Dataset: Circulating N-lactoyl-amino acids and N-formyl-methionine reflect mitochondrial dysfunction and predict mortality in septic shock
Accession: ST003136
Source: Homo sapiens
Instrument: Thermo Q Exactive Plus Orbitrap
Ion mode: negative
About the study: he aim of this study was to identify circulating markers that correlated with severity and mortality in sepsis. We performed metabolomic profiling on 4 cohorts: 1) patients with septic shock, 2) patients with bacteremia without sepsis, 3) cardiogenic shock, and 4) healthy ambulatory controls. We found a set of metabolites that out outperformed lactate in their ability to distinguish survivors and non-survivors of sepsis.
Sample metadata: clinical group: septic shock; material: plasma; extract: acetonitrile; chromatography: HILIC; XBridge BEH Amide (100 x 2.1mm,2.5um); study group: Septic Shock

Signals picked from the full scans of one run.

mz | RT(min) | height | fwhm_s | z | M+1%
230.013 | 1.45 | 2.5e7 | 6 | 1 | 9
197.155 | 1.45 | 1.0e7 | 5 | 1 | 12
158.061 | 1.45 | 9.6e6 | 5 | 1 | 11
297.244 | 1.45 | 5.3e6 | 5 | 1 | 20
111.056 | 1.45 | 5.3e6 | 5 | - | -
246.992 | 1.45 | 3.5e6 | 3 | - | -
295.228 | 1.45 | 3.2e6 | 5 | 1 | 18
237.077 | 1.45 | 2.7e6 | 5 | - | -
224.062 | 1.45 | 2.1e6 | 5 | 2 | 25
237.150 | 1.45 | 2.0e6 | 3 | 1 | 14
293.213 | 1.45 | 1.9e6 | 5 | 1 | 21
221.155 | 1.45 | 1.8e6 | 5 | 1 | 14
299.259 | 1.45 | 1.7e6 | 5 | 1 | 24
274.039 | 1.45 | 1.7e6 | 3 | - | -
343.119 | 1.45 | 1.5e6 | 5 | 1 | 17
144.046 | 1.45 | 1.0e6 | 3 | - | -
239.093 | 1.47 | 1.2e7 | 5 | 1 | 12
209.082 | 1.47 | 3.4e6 | 8 | 1 | 13
195.139 | 1.47 | 3.0e6 | 6 | 1 | 12
318.110 | 1.47 | 1.3e6 | 6 | - | -
207.066 | 1.47 | 1.3e6 | 7 | 1 | 12
864.577 | 1.49 | 2.5e6 | 6 | 1 | 60
304.094 | 1.49 | 2.2e6 | 13 | 1 | 13
115.040 | 1.49 | 1.6e6 | 7 | - | -
868.608 | 1.49 | 1.6e6 | 7 | 1 | 48
271.228 | 1.49 | 1.2e6 | 8 | 1 | 17
73.030 | 1.49 | 9.4e5 | 34 | - | -
223.098 | 1.51 | 1.1e8 | 8 | 1 | 13
421.224 | 1.51 | 9.4e6 | 7 | 1 | 25
171.139 | 1.51 | 6.0e6 | 7 | 1 | 12
179.108 | 1.51 | 4.8e6 | 8 | 1 | 11
840.576 | 1.51 | 4.3e6 | 7 | 1 | 51
101.061 | 1.51 | 3.8e6 | 28 | 1 | 6
193.123 | 1.51 | 3.6e6 | 6 | 1 | 15
557.246 | 1.51 | 3.0e6 | 6 | 1 | 36
153.067 | 1.51 | 2.6e6 | 8 | 1 | 8
260.024 | 1.51 | 2.6e6 | 8 | 1 | 9
183.139 | 1.51 | 1.5e6 | 7 | 1 | 12
331.192 | 1.51 | 1.4e6 | 7 | 1 | 22
241.181 | 1.51 | 1.3e6 | 7 | 1 | 16
573.241 | 1.51 | 1.1e6 | 6 | 1 | 43
293.176 | 1.53 | 9.0e6 | 6 | 1 | 19
239.165 | 1.53 | 1.9e6 | 6 | 1 | 17
221.082 | 1.53 | 1.5e6 | 8 | 1 | 13
746.514 | 1.53 | 1.5e6 | 5 | 1 | 47
748.529 | 1.53 | 1.2e6 | 6 | 1 | 48
774.545 | 1.53 | 1.0e6 | 5 | 1 | 46
255.088 | 1.55 | 1.1e7 | 15 | - | -
816.577 | 1.55 | 6.8e6 | 8 | 1 | 49
150.056 | 1.55 | 5.0e6 | 7 | 1 | 9
230.078 | 1.55 | 3.4e6 | 7 | 1 | 8
292.102 | 1.55 | 3.3e6 | 6 | 1 | 16
762.509 | 1.55 | 2.7e6 | 6 | 1 | 48
126.031 | 1.55 | 2.4e6 | 7 | 1 | 3
766.540 | 1.55 | 2.3e6 | 5 | 1 | 49
435.203 | 1.55 | 1.5e6 | 7 | 1 | 29
738.509 | 1.55 | 1.4e6 | 5 | 1 | 50
844.608 | 1.55 | 1.2e6 | 8 | 1 | 51
764.523 | 1.55 | 1.1e6 | 6 | - | -
170.057 | 1.55 | 1.1e6 | 7 | - | -
169.124 | 1.57 | 9.4e6 | 8 | 1 | 11
157.123 | 1.57 | 4.5e6 | 6 | 1 | 10
818.591 | 1.57 | 4.0e6 | 7 | 1 | 48
425.255 | 1.57 | 2.1e6 | 7 | 1 | 24
279.614 | 1.57 | 2.0e6 | 6 | 2 | 27
352.058 | 1.57 | 1.5e6 | 5 | 1 | 17
279.996 | 1.57 | 9.2e5 | 8 | 1 | 9
185.118 | 1.59 | 3.8e6 | 6 | 1 | 9
384.051 | 1.59 | 2.7e6 | 6 | 1 | 15
422.128 | 1.59 | 2.1e6 | 6 | 1 | 21
215.165 | 1.59 | 1.1e6 | 6 | 1 | 15
167.035 | 1.59 | 1.0e6 | 5 | - | -
156.997 | 1.61 | 1.4e8 | 5 | 1 | 7
186.052 | 1.61 | 2.1e7 | 6 | 1 | 6
112.015 | 1.61 | 1.6e7 | 6 | 1 | 3
246.073 | 1.61 | 1.3e7 | 6 | 1 | 8
143.108 | 1.61 | 1.2e7 | 6 | 1 | 8
165.092 | 1.61 | 9.3e6 | 5 | 1 | 11
168.042 | 1.61 | 5.0e6 | 5 | 1 | 5
344.056 | 1.61 | 4.7e6 | 3 | 1 | 12
213.150 | 1.61 | 3.5e6 | 5 | 1 | 10
167.108 | 1.61 | 3.2e6 | 6 | 1 | 10
187.134 | 1.61 | 2.9e6 | 6 | 1 | 9
142.026 | 1.61 | 2.8e6 | 5 | 1 | 4
107.050 | 1.61 | 2.4e6 | 6 | 1 | 5
138.031 | 1.61 | 2.4e6 | 5 | - | -
151.040 | 1.61 | 2.3e6 | 6 | 1 | 8
222.029 | 1.61 | 2.1e6 | 3 | - | -
311.223 | 1.61 | 2.1e6 | 6 | 1 | 17
83.025 | 1.61 | 1.8e6 | 8 | - | -
229.058 | 1.61 | 1.7e6 | 5 | - | -
313.239 | 1.61 | 1.4e6 | 6 | 1 | 20
673.257 | 1.61 | 1.3e6 | 6 | 1 | 42
156.042 | 1.61 | 1.2e6 | 6 | - | -
183.103 | 1.61 | 1.0e6 | 6 | - | -
148.041 | 1.61 | 9.4e5 | 5 | - | -
123.020 | 1.63 | 2.3e6 | 5 | - | -
211.134 | 1.63 | 1.9e6 | 5 | 1 | 12
233.013 | 1.63 | 1.5e6 | 9 | 1 | 8
256.091 | 1.63 | 1.3e6 | 16 | - | -
155.046 | 1.63 | 1.2e6 | 5 | - | -
303.055 | 1.63 | 1.2e6 | 5 | - | -
95.025 | 1.63 | 1.1e6 | 6 | - | -
408.113 | 1.63 | 1.0e6 | 5 | 1 | 21
453.177 | 1.63 | 9.3e5 | 5 | 1 | 23
232.058 | 1.63 | 9.3e5 | 6 | - | -
316.115 | 1.65 | 5.0e6 | 6 | 1 | 14
182.046 | 1.65 | 1.6e6 | 12 | - | -
423.239 | 1.65 | 1.2e6 | 6 | 1 | 27
129.056 | 1.67 | 7.7e7 | 14 | 1 | 7
177.041 | 1.69 | 4.2e6 | 12 | 1 | 7
582.379 | 1.69 | 1.7e6 | 6 | 1 | 32
141.092 | 1.69 | 1.1e6 | 13 | 1 | 8
602.347 | 1.69 | 1.0e6 | 6 | 1 | 28
580.363 | 1.71 | 3.8e6 | 5 | 1 | 32
254.623 | 1.71 | 1.5e6 | 5 | 2 | 28
554.347 | 1.73 | 9.3e6 | 5 | 1 | 29
578.347 | 1.73 | 3.0e6 | 6 | 1 | 28
537.331 | 1.73 | 1.5e6 | 5 | 1 | 27
500.279 | 1.73 | 1.3e6 | 6 | 1 | 25
524.279 | 1.73 | 1.1e6 | 6 | 1 | 31
480.310 | 1.73 | 9.9e5 | 6 | 1 | 25
478.294 | 1.75 | 1.3e6 | 7 | 1 | 26
87.009 | 1.79 | 1.5e6 | 6 | 1 | 5
476.279 | 1.79 | 9.7e5 | 7 | 1 | 26
416.157 | 1.81 | 1.4e7 | 7 | 1 | 19
239.093 | 1.84 | 3.3e6 | 16 | 1 | 14
78.595 | 1.92 | 1.9e6 | 20 | - | -
205.044 | 1.92 | 1.6e6 | 16 | 1 | 12
115.040 | 1.94 | 1.2e7 | 15 | 1 | 6
254.982 | 1.94 | 3.3e6 | 7 | 1 | 7
253.072 | 2.02 | 1.8e6 | 14 | 1 | 13
78.918 | 2.04 | 1.0e6 | 3 | - | -
80.917 | 2.06 | 2.2e6 | 5 | - | -
100.004 | 2.06 | 1.1e6 | 5 | - | -
121.030 | 2.08 | 1.3e7 | 6 | - | -
165.056 | 2.08 | 3.4e6 | 19 | 1 | 10
353.184 | 2.10 | 1.7e6 | 33 | 1 | 20
101.061 | 2.10 | 1.4e6 | 5 | - | -
433.087 | 2.14 | 4.7e7 | 13 | 1 | 20
121.030 | 2.14 | 1.6e7 | 9 | 1 | 8
80.917 | 2.14 | 4.6e6 | 7 | - | -
159.103 | 2.14 | 1.2e6 | 23 | 1 | 9
180.842 | 2.14 | 9.3e5 | 10 | - | -
454.172 | 2.16 | 4.2e6 | 16 | 1 | 24
78.919 | 2.16 | 4.2e6 | 10 | - | -
353.179 | 2.16 | 1.3e6 | 33 | - | -
72.993 | 2.18 | 2.2e6 | 13 | - | -
151.051 | 2.21 | 1.8e6 | 12 | 1 | 9
100.004 | 2.21 | 1.8e6 | 15 | 1 | 5
449.082 | 2.21 | 1.3e6 | 10 | 1 | 23
211.073 | 2.21 | 1.0e6 | 10 | - | -
122.033 | 2.23 | 1.1e6 | 7 | 1 | 6
461.219 | 2.23 | 1.1e6 | 36 | 1 | 32
353.161 | 2.25 | 2.5e8 | 33 | 1 | 20
112.015 | 2.25 | 1.5e6 | 16 | - | -
107.051 | 2.25 | 9.7e5 | 10 | - | -
707.330 | 2.27 | 3.7e7 | 31 | 1 | 40
177.128 | 2.27 | 5.6e6 | 34 | - | -
78.595 | 2.27 | 2.0e6 | 10 | - | -
360.137 | 2.29 | 1.9e6 | 14 | 1 | 19
420.158 | 2.31 | 7.8e6 | 13 | 1 | 21
723.324 | 2.31 | 5.0e6 | 15 | 1 | 41
101.025 | 2.33 | 5.2e6 | 19 | 1 | 6
101.061 | 2.33 | 2.0e6 | 14 | - | -
72.993 | 2.33 | 1.1e6 | 7 | - | -
89.025 | 2.35 | 9.9e5 | 26 | - | -
223.061 | 2.37 | 2.4e6 | 7 | 1 | 13
554.347 | 2.37 | 2.2e6 | 27 | 1 | 30
131.071 | 2.41 | 7.2e6 | 16 | 1 | 7
204.067 | 2.41 | 2.0e6 | 28 | 1 | 13
75.009 | 2.45 | 1.5e6 | 5 | - | -
85.005 | 2.47 | 1.0e6 | 11 | - | -
103.004 | 2.51 | 4.7e6 | 5 | - | -
87.009 | 2.55 | 2.2e6 | 4 | - | -
89.025 | 2.55 | 1.1e6 | 19 | - | -
115.040 | 2.55 | 1.0e6 | 17 | 1 | 6
236.093 | 2.55 | 9.1e5 | 10 | 1 | 12
75.009 | 2.57 | 1.4e7 | 11 | 1 | 2
192.067 | 2.57 | 8.1e6 | 11 | 1 | 12
103.004 | 2.57 | 6.3e6 | 8 | 1 | 3
367.140 | 2.57 | 5.3e6 | 13 | 1 | 19
90.019 | 2.57 | 3.5e6 | 4 | - | -
223.061 | 2.57 | 2.7e6 | 10 | 1 | 12
127.999 | 2.57 | 1.5e6 | 12 | 1 | 4
94.981 | 2.57 | 1.1e6 | 11 | - | -
206.082 | 2.57 | 9.5e5 | 11 | 1 | 11
232.029 | 2.59 | 2.5e6 | 10 | 1 | 8
288.620 | 2.59 | 1.1e6 | 11 | 2 | 33
87.009 | 2.61 | 4.0e7 | 10 | 1 | 4
218.031 | 2.61 | 1.6e6 | 17 | 1 | 9
149.028 | 2.63 | 2.9e6 | 13 | 1 | 6
369.156 | 2.67 | 1.1e8 | 21 | 1 | 20
85.005 | 2.67 | 1.3e6 | 11 | - | -
90.019 | 2.69 | 1.7e7 | 6 | - | -
739.319 | 2.69 | 1.4e7 | 13 | 1 | 40
193.123 | 2.69 | 1.5e6 | 17 | 1 | 14
118.059 | 2.69 | 1.2e6 | 7 | - | -
405.133 | 2.71 | 1.6e6 | 12 | 1 | 20
118.059 | 2.73 | 1.4e6 | 11 | - | -
101.061 | 2.73 | 1.2e6 | 11 | - | -
87.009 | 2.75 | 4.5e7 | 13 | - | -
90.019 | 2.77 | 1.2e7 | 16 | - | -
432.151 | 2.77 | 2.0e6 | 10 | 1 | 21
167.035 | 2.77 | 1.3e6 | 25 | 1 | 11
761.301 | 2.77 | 1.3e6 | 19 | 1 | 42
221.067 | 2.79 | 2.1e6 | 11 | 1 | 8
117.056 | 2.81 | 2.6e7 | 24 | 1 | 6
121.030 | 2.81 | 9.9e5 | 12 | - | -
548.214 | 2.83 | 1.5e6 | 18 | 1 | 30
130.023 | 2.85 | 1.1e6 | 6 | - | -
101.061 | 2.87 | 1.2e6 | 14 | - | -
85.030 | 2.91 | 2.2e6 | 5 | - | -
357.110 | 2.91 | 2.1e6 | 19 | 1 | 18
246.044 | 2.95 | 1.1e6 | 13 | 1 | 12
151.026 | 2.97 | 6.0e7 | 12 | 1 | 5
521.189 | 2.97 | 6.3e6 | 13 | 1 | 25
330.085 | 2.97 | 2.5e6 | 12 | 1 | 15
303.060 | 2.97 | 1.0e6 | 10 | 1 | 11
152.023 | 2.97 | 9.3e5 | 7 | 1 | 6
343.053 | 3.01 | 1.5e6 | 13 | 1 | 13
89.025 | 3.01 | 9.5e5 | 23 | - | -
85.030 | 3.03 | 2.6e6 | 12 | - | -
561.183 | 3.03 | 2.4e6 | 22 | 1 | 26
85.005 | 3.03 | 1.2e6 | 12 | - | -
177.971 | 3.05 | 9.9e5 | 22 | - | -
383.047 | 3.11 | 7.0e6 | 14 | 1 | 12
141.017 | 3.11 | 2.8e6 | 32 | 1 | 5
85.005 | 3.17 | 1.2e6 | 13 | - | -
391.033 | 3.19 | 1.2e6 | 11 | 1 | 11
117.019 | 3.19 | 1.2e6 | 4 | - | -
135.031 | 3.21 | 8.5e6 | 12 | 1 | 5
134.895 | 3.21 | 3.1e6 | 7 | - | -
243.062 | 3.23 | 1.2e6 | 9 | 1 | 13
191.020 | 3.24 | 9.7e7 | 13 | 1 | 7
129.019 | 3.24 | 8.0e7 | 12 | 1 | 0
279.039 | 3.24 | 1.3e7 | 7 | 1 | 10
85.030 | 3.24 | 6.6e6 | 12 | 1 | 4
188.035 | 3.24 | 5.2e6 | 8 | 1 | 12
99.009 | 3.24 | 4.0e6 | 14 | - | -
238.049 | 3.24 | 1.6e6 | 8 | 1 | 11
177.023 | 3.24 | 1.5e6 | 16 | 1 | 20
179.048 | 3.24 | 1.3e6 | 10 | 1 | 9
147.030 | 3.24 | 1.3e6 | 13 | - | -
144.045 | 3.24 | 1.2e6 | 7 | - | -
178.051 | 3.26 | 3.1e8 | 12 | 1 | 10
112.052 | 3.26 | 5.0e7 | 9 | 1 | 4
214.028 | 3.26 | 1.0e7 | 9 | 1 | 11
134.061 | 3.26 | 9.9e6 | 16 | 1 | 8
130.023 | 3.26 | 4.5e6 | 12 | 1 | 3
101.061 | 3.26 | 1.0e6 | 25 | - | -
151.026 | 3.28 | 2.0e7 | 8 | 1 | 6
89.025 | 3.28 | 9.9e6 | 10 | 1 | 4
161.009 | 3.28 | 8.2e6 | 13 | 1 | 7
211.061 | 3.28 | 1.3e6 | 10 | 1 | 14
383.135 | 3.30 | 2.0e7 | 8 | 1 | 19
283.069 | 3.30 | 9.2e6 | 9 | 1 | 12
221.030 | 3.30 | 6.5e6 | 10 | 1 | 9
405.132 | 3.30 | 3.3e6 | 10 | 1 | 21
149.046 | 3.30 | 2.3e6 | 9 | 1 | 10
294.994 | 3.30 | 2.3e6 | 12 | 1 | 6
419.112 | 3.30 | 1.5e6 | 7 | 1 | 20
319.045 | 3.30 | 1.3e6 | 7 | 1 | 14
385.151 | 3.32 | 4.4e7 | 8 | 1 | 20
89.025 | 3.32 | 1.0e7 | 6 | 1 | 3
117.019 | 3.32 | 9.8e6 | 10 | 1 | 5
148.028 | 3.32 | 9.2e6 | 8 | 1 | 4
353.161 | 3.32 | 3.2e6 | 12 | 1 | 25
71.014 | 3.32 | 3.0e6 | 15 | 1 | 3
193.062 | 3.32 | 1.1e6 | 8 | 1 | 9
217.028 | 3.32 | 1.1e6 | 9 | - | -
181.051 | 3.34 | 4.2e7 | 10 | 1 | 10
197.046 | 3.34 | 1.9e6 | 11 | 1 | 8
164.058 | 3.34 | 1.4e6 | 8 | - | -
176.039 | 3.34 | 1.3e6 | 25 | - | -
281.055 | 3.40 | 1.2e7 | 8 | 1 | 10
157.037 | 3.46 | 1.1e6 | 10 | 1 | 6
619.290 | 3.52 | 1.5e6 | 6 | 1 | 32
595.290 | 3.56 | 1.1e6 | 6 | 1 | 30
103.040 | 3.64 | 4.9e6 | 8 | 1 | 11
241.120 | 3.64 | 2.2e6 | 7 | 1 | 12
102.020 | 3.66 | 2.4e6 | 8 | 1 | 7
263.628 | 3.66 | 1.0e6 | 6 | 2 | 31
263.104 | 3.68 | 1.0e8 | 6 | 1 | 14
145.062 | 3.68 | 4.3e6 | 6 | 1 | 5
299.081 | 3.68 | 1.9e6 | 6 | 1 | 14
106.059 | 3.70 | 1.3e7 | 4 | 1 | 7
311.071 | 3.70 | 5.5e6 | 6 | - | -
283.083 | 3.70 | 5.2e6 | 7 | 1 | 14
182.028 | 3.70 | 4.5e6 | 6 | 1 | 7
297.062 | 3.70 | 2.1e6 | 7 | 1 | 13
103.040 | 3.72 | 8.3e7 | 5 | 1 | 4
124.991 | 3.72 | 3.3e7 | 5 | 1 | 2
101.025 | 3.72 | 1.7e7 | 4 | 1 | 4
215.074 | 3.72 | 1.2e7 | 6 | 1 | 9
89.025 | 3.72 | 8.7e6 | 14 | - | -
151.026 | 3.72 | 6.6e6 | 11 | 1 | 4
218.092 | 3.72 | 4.6e6 | 6 | 1 | 9
449.113 | 3.72 | 4.3e6 | 6 | 1 | 19
92.035 | 3.72 | 3.3e6 | 17 | - | -
152.002 | 3.72 | 2.8e6 | 5 | - | -
116.035 | 3.72 | 2.8e6 | 6 | 1 | 6
208.062 | 3.72 | 2.7e6 | 5 | 1 | 12
224.053 | 3.72 | 2.7e6 | 5 | 2 | 22
214.077 | 3.72 | 2.7e6 | 6 | - | -
75.009 | 3.72 | 2.3e6 | 18 | 1 | 4
255.233 | 3.72 | 1.7e6 | 23 | 1 | 16
87.009 | 3.72 | 1.5e6 | 44 | 1 | 4
300.040 | 3.72 | 1.3e6 | 7 | 1 | 8
144.067 | 3.72 | 1.2e6 | 6 | 1 | 8
217.096 | 3.72 | 1.0e6 | 6 | - | -
249.044 | 3.72 | 1.0e6 | 5 | - | -
145.014 | 3.74 | 1.9e6 | 22 | - | -
189.004 | 3.74 | 1.8e6 | 10 | 1 | 8
303.053 | 3.74 | 1.2e6 | 7 | 1 | 10
230.997 | 3.76 | 1.8e6 | 6 | 1 | 8
436.173 | 3.76 | 1.7e6 | 6 | 1 | 23
85.005 | 3.76 | 1.3e6 | 49 | - | -
237.077 | 3.78 | 4.2e7 | 6 | 1 | 12
194.046 | 3.78 | 9.4e6 | 7 | 1 | 10
149.097 | 3.78 | 1.9e6 | 6 | 1 | 10
216.981 | 3.80 | 2.1e7 | 6 | 1 | 7
92.928 | 3.80 | 8.8e6 | 7 | - | -
225.025 | 3.80 | 2.4e6 | 9 | 1 | 3
246.992 | 3.82 | 8.0e6 | 6 | 1 | 8
101.061 | 3.82 | 1.2e6 | 54 | - | -
96.922 | 3.82 | 1.0e6 | 12 | - | -
134.895 | 3.84 | 7.4e6 | 14 | - | -
94.925 | 3.84 | 6.1e6 | 12 | - | -
136.892 | 3.84 | 2.3e6 | 22 | - | -
92.928 | 3.86 | 8.4e6 | 10 | - | -
307.119 | 3.86 | 4.0e6 | 5 | 1 | 17
336.073 | 3.86 | 2.4e6 | 6 | 1 | 16
159.103 | 3.86 | 1.2e6 | 6 | 1 | 12
287.054 | 3.88 | 1.9e6 | 6 | 1 | 10
308.078 | 3.88 | 1.7e6 | 5 | 1 | 16
294.994 | 3.88 | 1.4e6 | 11 | - | -
117.056 | 3.90 | 2.9e6 | 6 | 1 | 5
129.020 | 3.94 | 1.8e7 | 9 | 1 | 6
85.030 | 3.94 | 1.4e6 | 9 | 1 | 5
383.047 | 3.94 | 1.2e6 | 6 | 1 | 14
239.560 | 3.98 | 1.9e6 | 7 | 2 | 20
155.010 | 4.05 | 1.4e7 | 6 | 1 | 5
480.127 | 4.05 | 1.4e7 | 7 | 1 | 23
111.020 | 4.05 | 1.3e7 | 6 | 1 | 4
134.895 | 4.05 | 5.7e6 | 8 | - | -
502.109 | 4.05 | 1.2e6 | 7 | 1 | 22
203.083 | 4.07 | 1.9e7 | 6 | 1 | 12
87.045 | 4.07 | 1.5e6 | 7 | - | -
289.038 | 4.07 | 1.1e6 | 8 | - | -
164.072 | 4.08 | 7.5e7 | 5 | 1 | 11
129.019 | 4.08 | 8.3e6 | 5 | - | -
131.035 | 4.08 | 1.4e6 | 6 | - | -
88.996 | 4.08 | 1.4e6 | 5 | - | -
92.035 | 4.10 | 2.9e8 | 7 | 1 | 0
103.040 | 4.10 | 1.8e7 | 3 | 1 | 14
261.079 | 4.10 | 3.0e6 | 6 | 1 | 9
257.035 | 4.10 | 1.8e6 | 6 | 1 | 12
253.093 | 4.10 | 9.7e5 | 6 | - | -
89.025 | 4.12 | 7.0e8 | 7 | 1 | 3
92.035 | 4.12 | 3.2e8 | 9 | 1 | 0
187.042 | 4.12 | 3.8e7 | 7 | 1 | 7
190.052 | 4.12 | 2.9e7 | 7 | 1 | 3
186.046 | 4.12 | 1.0e7 | 7 | 1 | 8
199.038 | 4.12 | 8.6e6 | 7 | 1 | 7
189.056 | 4.12 | 7.2e6 | 7 | - | -
193.062 | 4.12 | 5.4e6 | 7 | - | -
223.083 | 4.12 | 4.3e6 | 9 | 1 | 8
221.012 | 4.12 | 3.6e6 | 6 | 1 | 5
224.023 | 4.12 | 2.7e6 | 6 | - | -
87.009 | 4.12 | 2.6e6 | 7 | - | -
147.045 | 4.12 | 1.8e6 | 7 | 1 | 12
192.066 | 4.12 | 1.5e6 | 7 | 1 | 18
179.056 | 4.12 | 1.5e6 | 6 | - | -
261.008 | 4.12 | 1.4e6 | 6 | - | -
204.048 | 4.12 | 1.2e6 | 7 | - | -
182.066 | 4.12 | 1.1e6 | 6 | - | -
115.021 | 4.12 | 1.1e6 | 7 | - | -
71.014 | 4.12 | 1.0e6 | 7 | - | -
163.061 | 4.12 | 9.8e5 | 8 | - | -
215.033 | 4.12 | 9.3e5 | 7 | - | -
103.040 | 4.16 | 9.1e7 | 8 | 1 | 3
201.058 | 4.16 | 6.9e6 | 8 | 1 | 9
197.808 | 4.16 | 3.1e6 | 5 | - | -
204.068 | 4.16 | 2.7e6 | 8 | 1 | 5
195.811 | 4.16 | 2.4e6 | 7 | - | -
200.061 | 4.16 | 1.6e6 | 8 | - | -
199.805 | 4.16 | 1.3e6 | 6 | - | -
471.245 | 4.18 | 1.6e6 | 7 | 1 | 26
427.219 | 4.20 | 3.6e6 | 6 | 1 | 19
383.193 | 4.22 | 4.9e6 | 6 | 1 | 16
134.895 | 4.22 | 3.9e6 | 24 | - | -
130.087 | 4.24 | 1.0e8 | 7 | 1 | 7
189.041 | 4.24 | 1.6e7 | 6 | 1 | 8
339.166 | 4.24 | 3.3e6 | 6 | 1 | 16
73.030 | 4.24 | 2.0e6 | 6 | 1 | 4
82.954 | 4.24 | 1.2e6 | 24 | - | -
197.808 | 4.26 | 7.0e6 | 6 | - | -
195.811 | 4.26 | 5.6e6 | 4 | - | -
221.012 | 4.26 | 3.7e6 | 6 | - | -
